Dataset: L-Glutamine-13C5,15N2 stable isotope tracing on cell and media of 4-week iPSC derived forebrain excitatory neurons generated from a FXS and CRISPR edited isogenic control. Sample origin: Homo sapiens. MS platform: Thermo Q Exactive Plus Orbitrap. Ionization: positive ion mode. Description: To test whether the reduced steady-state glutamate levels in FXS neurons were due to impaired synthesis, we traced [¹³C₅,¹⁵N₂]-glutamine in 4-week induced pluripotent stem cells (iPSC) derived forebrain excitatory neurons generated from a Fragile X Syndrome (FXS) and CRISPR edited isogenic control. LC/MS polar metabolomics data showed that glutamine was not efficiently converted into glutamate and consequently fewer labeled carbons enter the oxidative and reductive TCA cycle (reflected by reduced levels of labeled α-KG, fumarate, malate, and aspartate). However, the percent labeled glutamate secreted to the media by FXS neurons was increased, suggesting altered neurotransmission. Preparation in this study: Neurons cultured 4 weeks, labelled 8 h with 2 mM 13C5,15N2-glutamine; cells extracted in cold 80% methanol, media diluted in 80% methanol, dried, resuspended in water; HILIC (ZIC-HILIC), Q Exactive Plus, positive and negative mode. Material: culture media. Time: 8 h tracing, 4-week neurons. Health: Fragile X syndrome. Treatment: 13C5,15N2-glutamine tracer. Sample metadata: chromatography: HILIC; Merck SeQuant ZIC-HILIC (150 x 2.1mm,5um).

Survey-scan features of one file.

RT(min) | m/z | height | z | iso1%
1.20 | 179.118 | 3.5e4 | - | -
1.20 | 173.165 | 3.2e4 | - | -
1.25 | 119.061 | 4.1e4 | - | -
1.25 | 126.075 | 3.7e4 | - | -
1.25 | 172.112 | 3.6e4 | - | -
1.25 | 95.024 | 3.1e4 | - | -
1.28 | 74.080 | 7.2e4 | - | -
1.28 | 146.118 | 5.6e4 | - | -
1.28 | 162.066 | 4.4e4 | - | -
1.28 | 296.051 | 4.3e4 | - | -
1.28 | 208.170 | 4.2e4 | - | -
1.28 | 123.117 | 4.1e4 | - | -
1.28 | 187.144 | 3.7e4 | - | -
1.28 | 97.065 | 3.3e4 | - | -
1.28 | 96.064 | 3.2e4 | - | -
1.30 | 182.190 | 1.0e5 | - | -
1.30 | 126.078 | 4.6e4 | - | -
1.30 | 105.034 | 3.6e4 | - | -
1.30 | 239.128 | 3.6e4 | - | -
1.30 | 225.123 | 3.3e4 | - | -
1.30 | 376.305 | 3.2e4 | - | -
1.32 | 212.165 | 4.0e4 | - | -
1.32 | 107.086 | 3.4e4 | - | -
1.35 | 101.035 | 9.1e4 | - | -
1.35 | 280.163 | 3.6e4 | - | -
1.35 | 164.107 | 3.1e4 | - | -
1.37 | 332.279 | 3.6e4 | - | -
1.37 | 126.086 | 3.6e4 | - | -
1.37 | 221.074 | 3.1e4 | - | -
1.40 | 130.061 | 3.7e4 | - | -
1.40 | 150.091 | 3.7e4 | - | -
1.42 | 145.097 | 1.7e5 | - | -
1.42 | 192.088 | 4.3e4 | - | -
1.42 | 186.087 | 3.4e4 | - | -
1.44 | 128.090 | 5.0e4 | - | -
1.44 | 201.160 | 3.6e4 | - | -
1.47 | 98.097 | 1.9e5 | - | -
1.47 | 302.196 | 5.1e4 | - | -
1.47 | 168.946 | 4.6e4 | - | -
1.47 | 197.092 | 3.7e4 | - | -
1.47 | 192.124 | 3.1e4 | - | -
1.49 | 339.312 | 1.4e5 | - | -
1.49 | 214.253 | 3.6e4 | - | -
1.49 | 112.059 | 3.2e4 | - | -
1.52 | 97.040 | 1.3e5 | - | -
1.52 | 139.123 | 4.4e4 | - | -
1.52 | 340.394 | 4.1e4 | - | -
1.52 | 149.096 | 3.7e4 | - | -
1.54 | 72.081 | 8.5e5 | - | -
1.54 | 235.181 | 3.9e4 | - | -
1.54 | 214.217 | 3.8e4 | - | -
1.54 | 112.095 | 3.8e4 | - | -
1.54 | 144.113 | 3.4e4 | - | -
1.54 | 274.910 | 3.2e4 | - | -
1.54 | 107.086 | 3.2e4 | - | -
1.54 | 105.034 | 3.1e4 | - | -
1.56 | 115.123 | 5.1e4 | - | -
1.56 | 664.456 | 3.6e4 | - | -
1.56 | 212.128 | 3.1e4 | - | -
1.59 | 237.164 | 4.2e4 | - | -
1.59 | 223.169 | 3.6e4 | - | -
1.66 | 95.024 | 3.7e4 | - | -
1.66 | 159.076 | 3.5e4 | - | -
1.66 | 311.269 | 3.2e4 | - | -
1.68 | 122.072 | 7.9e5 | - | -
1.68 | 201.113 | 3.4e4 | - | -
1.68 | 126.074 | 3.3e4 | - | -
1.68 | 223.154 | 3.1e4 | - | -
1.71 | 185.201 | 9.3e4 | - | -
1.71 | 209.154 | 3.8e4 | - | -
1.71 | 280.162 | 3.5e4 | - | -
1.71 | 200.201 | 3.2e4 | - | -
1.71 | 190.098 | 3.1e4 | - | -
1.73 | 88.051 | 5.7e4 | - | -
1.73 | 133.064 | 3.8e4 | - | -
1.73 | 168.066 | 3.5e4 | - | -
1.73 | 192.113 | 3.2e4 | - | -
1.73 | 183.102 | 3.2e4 | - | -
1.76 | 129.139 | 4.4e4 | - | -
1.76 | 180.138 | 4.2e4 | - | -
1.76 | 151.062 | 3.7e4 | - | -
1.78 | 84.064 | 6.3e4 | - | -
1.78 | 159.100 | 4.9e4 | - | -
1.78 | 286.237 | 4.3e4 | - | -
1.81 | 211.181 | 1.9e5 | - | -
1.81 | 208.170 | 3.4e4 | - | -
1.83 | 267.174 | 1.2e5 | - | -
1.83 | 284.197 | 5.8e4 | - | -
1.85 | 520.355 | 2.7e5 | - | -
1.85 | 224.112 | 1.6e5 | - | -
1.88 | 904.590 | 9.5e5 | 1 | 47
1.88 | 339.289 | 5.2e5 | 1 | 23
1.88 | 492.324 | 4.6e5 | - | -
1.88 | 887.563 | 4.3e5 | - | -
1.88 | 475.297 | 4.2e5 | - | -
1.88 | 906.603 | 4.2e5 | 1 | 55
1.88 | 888.572 | 3.9e5 | 1 | 84
1.88 | 836.544 | 3.7e5 | - | -
1.88 | 337.274 | 3.6e5 | - | -
1.88 | 577.519 | 3.4e5 | - | -
1.88 | 363.289 | 3.3e5 | - | -
1.88 | 361.274 | 3.1e5 | - | -
1.88 | 810.527 | 2.5e5 | 1 | 53
1.88 | 862.559 | 2.3e5 | 1 | 62
1.88 | 886.556 | 1.7e5 | - | -
1.88 | 365.305 | 1.5e5 | - | -
1.88 | 860.543 | 1.4e5 | - | -
1.88 | 866.590 | 1.3e5 | - | -
1.90 | 814.559 | 9.5e5 | 1 | 52
1.90 | 788.545 | 8.0e5 | 1 | 54
1.90 | 790.560 | 7.6e5 | 1 | 51
1.90 | 801.552 | 7.3e5 | 1 | 54
1.90 | 629.550 | 6.9e5 | 1 | 51
1.90 | 487.297 | 6.8e5 | 1 | 36
1.90 | 625.519 | 6.5e5 | 1 | 43
1.90 | 762.529 | 6.2e5 | 1 | 48
1.90 | 219.174 | 5.7e5 | - | -
1.90 | 902.575 | 4.3e5 | 1 | 51
1.90 | 599.504 | 4.1e5 | - | -
1.90 | 776.558 | 3.3e5 | - | -
1.90 | 601.519 | 2.6e5 | - | -
1.90 | 654.331 | 2.4e5 | - | -
1.90 | 786.528 | 2.2e5 | - | -
1.90 | 818.567 | 2.1e5 | - | -
1.90 | 531.409 | 1.9e5 | - | -
1.90 | 603.536 | 1.6e5 | - | -
1.90 | 655.566 | 1.5e5 | - | -
1.90 | 876.560 | 1.5e5 | - | -
1.90 | 575.504 | 1.3e5 | - | -
1.92 | 73.717 | 9.4e5 | - | -
1.92 | 549.452 | 9.0e5 | 1 | 50
1.92 | 531.441 | 8.0e5 | 1 | 43
1.92 | 778.574 | 7.4e5 | 1 | 55
1.92 | 545.457 | 7.3e5 | 1 | 31
1.92 | 780.589 | 5.1e5 | - | -
1.92 | 563.467 | 4.7e5 | 1 | 35
1.92 | 269.226 | 4.5e5 | - | -
1.92 | 75.609 | 4.1e5 | - | -
1.92 | 81.505 | 3.9e5 | - | -
1.92 | 73.828 | 3.6e5 | - | -
1.92 | 748.528 | 2.9e5 | - | -
1.92 | 580.494 | 2.9e5 | - | -
1.92 | 607.391 | 2.5e5 | - | -
1.92 | 566.551 | 1.9e5 | - | -
1.92 | 447.383 | 1.9e5 | - | -
1.92 | 75.720 | 1.8e5 | - | -
1.92 | 647.459 | 1.8e5 | - | -
1.92 | 73.716 | 1.8e5 | - | -
1.92 | 547.473 | 1.8e5 | - | -
1.92 | 561.452 | 1.5e5 | - | -
1.92 | 582.473 | 1.5e5 | - | -
1.92 | 738.507 | 1.4e5 | - | -
1.95 | 493.389 | 8.8e5 | 1 | 25
1.95 | 796.583 | 8.5e5 | 1 | 50
1.95 | 794.605 | 6.9e5 | - | -
1.95 | 740.522 | 5.9e5 | 1 | 42
1.95 | 355.070 | 5.2e5 | - | -
1.95 | 612.162 | 4.5e5 | 1 | 40
1.95 | 686.179 | 4.4e5 | - | -
1.95 | 687.180 | 3.5e5 | 1 | 66
1.95 | 717.526 | 3.3e5 | - | -
1.95 | 466.176 | 3.2e5 | - | -
1.95 | 322.078 | 3.2e5 | - | -
1.95 | 446.121 | 3.1e5 | - | -
1.95 | 761.200 | 3.1e5 | - | -
1.95 | 700.527 | 2.6e5 | - | -
1.95 | 248.059 | 2.5e5 | - | -
1.95 | 860.615 | 2.5e5 | - | -
1.95 | 445.368 | 2.5e5 | - | -
1.95 | 834.219 | 2.5e5 | - | -
1.95 | 114.074 | 2.4e5 | - | -
1.95 | 461.362 | 2.2e5 | - | -
1.95 | 799.603 | 2.0e5 | - | -
1.95 | 722.511 | 1.8e5 | - | -
1.97 | 838.629 | 8.5e5 | 1 | 54
1.97 | 766.574 | 6.9e5 | - | -
1.97 | 223.064 | 6.8e5 | - | -
1.97 | 778.537 | 6.7e5 | - | -
1.97 | 832.585 | 6.7e5 | 1 | 53
1.97 | 445.120 | 5.8e5 | - | -
1.97 | 87.400 | 5.6e5 | - | -
1.97 | 742.574 | 5.6e5 | 1 | 50
1.97 | 86.952 | 5.4e5 | - | -
1.97 | 792.590 | 4.9e5 | - | -
1.97 | 463.130 | 4.7e5 | - | -
1.97 | 728.557 | 4.6e5 | - | -
1.97 | 87.176 | 4.5e5 | - | -
1.97 | 431.179 | 4.5e5 | - | -
1.97 | 760.198 | 3.7e5 | - | -
1.97 | 89.842 | 3.5e5 | - | -
1.97 | 480.157 | 3.0e5 | - | -
1.97 | 764.523 | 2.9e5 | - | -
1.97 | 90.066 | 2.8e5 | - | -
1.97 | 473.318 | 2.6e5 | - | -
1.97 | 84.732 | 2.2e5 | - | -
1.97 | 87.287 | 2.2e5 | - | -
1.97 | 714.506 | 1.9e5 | - | -
1.97 | 102.067 | 1.7e5 | - | -
1.97 | 703.547 | 1.6e5 | - | -
2.00 | 338.341 | 9.6e5 | - | -
